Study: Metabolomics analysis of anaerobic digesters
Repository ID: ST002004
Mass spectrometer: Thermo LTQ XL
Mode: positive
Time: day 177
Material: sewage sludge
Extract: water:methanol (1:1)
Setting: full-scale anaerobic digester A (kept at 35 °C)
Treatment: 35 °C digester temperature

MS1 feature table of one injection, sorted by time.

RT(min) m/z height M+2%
23.65 166.106 1.4e5 -
23.65 164.079 1.3e4 -
23.67 165.109 2.2e5 -
23.67 287.116 8.4e4 -
23.67 146.095 9.5e3 -
23.68 523.302 8.7e3 -
23.68 224.128 8.4e3 -
23.70 101.071 1.0e5 -
23.70 112.895 2.3e4 -
23.70 114.091 1.2e4 -
23.70 438.379 9.4e3 -
23.71 263.178 8.5e3 -
23.73 123.091 2.2e5 -
23.73 81.044 1.1e4 -
23.74 165.109 1.9e5 -
23.74 325.072 1.5e4 -
23.74 302.305 1.4e4 -
23.74 222.163 9.2e3 -
23.74 59.062 7.3e3 -
23.76 60.044 3.5e5 -
23.76 153.090 3.5e4 -
23.76 242.087 9.2e3 -
23.76 378.321 8.2e3 -
23.80 286.119 2.8e4 -
23.80 268.097 1.6e4 -
23.82 114.091 1.4e4 -
23.82 146.093 1.4e4 -
23.88 60.044 3.5e5 -
23.88 164.140 9.1e3 -
23.88 151.096 7.5e3 -
23.88 164.079 7.2e3 -
23.89 64.015 1.9e5 -
23.89 164.117 1.5e4 -
23.89 104.992 8.6e3 -
23.92 164.095 7.4e3 -
23.94 64.015 2.0e5 -
23.95 60.044 3.5e5 -
23.95 164.106 5.5e4 -
23.95 164.121 8.6e3 -
23.95 267.172 7.8e3 -
23.97 399.999 7.7e3 -
23.98 164.116 1.7e4 -
24.02 81.987 2.2e4 -
24.03 104.992 9.6e3 -
24.03 81.044 9.3e3 -
24.06 286.105 7.7e3 -
24.08 64.015 2.0e5 -
24.08 372.347 1.2e4 -
24.09 286.120 9.6e3 -
24.11 176.139 4.5e4 -
24.14 96.921 1.4e4 -
24.14 326.069 7.7e3 -
24.15 60.044 3.5e5 -
24.15 459.349 8.2e3 -
24.23 81.987 1.3e4 -
24.24 165.109 1.6e5 -
24.24 146.094 1.1e4 -
24.26 81.044 9.5e3 -
24.28 146.094 1.0e4 -
24.28 286.108 8.8e3 -
24.28 114.091 8.6e3 -
24.29 123.091 1.6e5 -
24.31 64.015 2.0e5 -
24.34 287.116 6.4e4 -
24.34 164.140 9.5e3 -
24.34 120.966 8.1e3 -
24.35 165.109 1.4e5 -
24.35 81.987 1.6e4 -
24.35 155.087 1.3e4 -
24.37 326.067 1.4e4 -
24.37 164.079 8.9e3 -
24.43 79.989 3.8e5 -
24.43 59.060 1.2e4 -
24.43 79.029 7.6e3 -
24.46 60.044 3.2e5 -
24.46 59.061 1.6e4 -
24.47 79.989 3.6e5 -
24.47 287.116 6.3e4 -
24.51 64.015 1.8e5 -
24.52 88.075 9.4e4 -
24.55 64.015 2.1e5 -
24.55 96.922 1.1e4 -
24.57 79.989 3.8e5 -
24.57 60.044 2.9e5 -
24.57 449.217 7.1e3 -
24.61 81.044 9.9e3 -
24.61 164.115 8.6e3 -
24.67 164.106 2.8e4 -
24.67 164.103 1.3e4 -
24.69 164.107 3.4e4 -
24.69 164.113 2.2e4 -
24.71 286.106 9.4e3 -
24.75 60.044 2.9e5 -
24.75 64.015 2.2e5 -
24.80 112.895 4.1e4 -
24.83 64.015 2.2e5 -
24.84 194.854 9.3e3 -
24.84 194.504 9.2e3 -
24.84 217.104 8.0e3 -
24.84 95.024 7.5e3 -
24.84 111.066 7.4e3 -
24.84 443.334 7.2e3 -
24.86 60.044 3.1e5 -
24.87 81.988 1.8e4 -
24.89 325.073 1.6e4 -
24.90 88.075 1.2e5 -
